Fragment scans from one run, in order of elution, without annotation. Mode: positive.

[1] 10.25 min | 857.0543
466.5343 100
468.5343 27
467.5434 23
226.9526 20
855.4828 12
633.4615 11
384.9996 10
814.7861 10
651.8542 10
320.8724 9
575.0857 9
275.1745 9
853.4823 9
580.8505 9

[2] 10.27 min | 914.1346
522.5964 100
523.6019 61
226.9512 20
524.6019 14
910.6559 10
508.5853 9
541.7578 8
158.9651 8
865.2811 8
911.6546 7
247.1326 7
296.9980 7
872.9781 7
243.9364 7

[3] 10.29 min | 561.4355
355.1090 100
444.1842 33
356.1120 28
445.1843 13
357.1074 9
446.1842 3

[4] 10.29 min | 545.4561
339.1336 100
428.2088 26
340.1367 19
429.2066 8
341.1412 6
413.1902 5
543.3801 5
337.1555 5
413.2663 4
177.1264 4
430.2185 4
337.6501 3
475.3225 3
158.9603 3

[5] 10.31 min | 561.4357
355.1105 100
444.1849 31
356.1129 24
357.1110 12
445.1891 11
446.1880 5
358.1143 2

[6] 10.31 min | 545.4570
339.1346 100
340.1389 34
428.2113 26
341.1429 12
429.2131 12
543.3806 5
169.0664 4
414.1785 3
336.9168 3
235.2296 3
297.9767 3
408.8767 3
450.8445 3
543.3477 3

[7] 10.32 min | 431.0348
226.9514 100
158.9617 17
320.8682 13
305.1750 9
227.9543 8
226.9202 7
296.8674 7
318.9508 6
372.1650 6
429.2296 6
151.0720 6
320.9120 6
357.9005 6
428.3782 5

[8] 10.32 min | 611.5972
71.9258 100
516.4114 98
226.9519 97
576.3995 93
253.1316 83
574.8240 79
305.1680 76
442.9024 76
472.9152 76
545.3071 76
403.0469 74
282.3178 72
476.9744 72
218.9193 71

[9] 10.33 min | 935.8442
339.1337 100
545.3010 50
428.2084 33
226.9483 25
340.1330 20
546.3171 19
413.2722 18
566.8876 16
543.2951 14
184.8908 12
379.9097 12
410.4655 11
796.8036 11
430.2088 10

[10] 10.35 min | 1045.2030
522.5953 100
523.6004 43
226.9502 18
524.5958 10
838.8133 7
498.9088 7
702.8671 6
270.9695 5
1042.7961 5
362.9219 5
506.8072 5
566.8807 5
906.8273 4
434.8962 4

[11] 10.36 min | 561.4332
355.1084 100
444.1834 60
356.1115 21
445.1873 21
357.1078 7
446.1874 4
447.1868 3
358.1117 3

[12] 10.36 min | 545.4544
339.1346 100
428.2094 38
340.1385 31
429.2123 25
341.1402 9
543.3799 8
414.1821 6
337.1589 5
184.8885 5
430.2152 4
543.8231 4
413.1851 4
320.1788 4
226.9387 4

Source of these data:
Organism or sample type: Cyanobacteria
Acquired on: maXis
Preparation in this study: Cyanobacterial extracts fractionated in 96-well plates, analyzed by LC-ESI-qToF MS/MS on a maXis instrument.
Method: LC-ESI-qToF MS/MS, maXis
Study: Cyanobacteria
MassIVE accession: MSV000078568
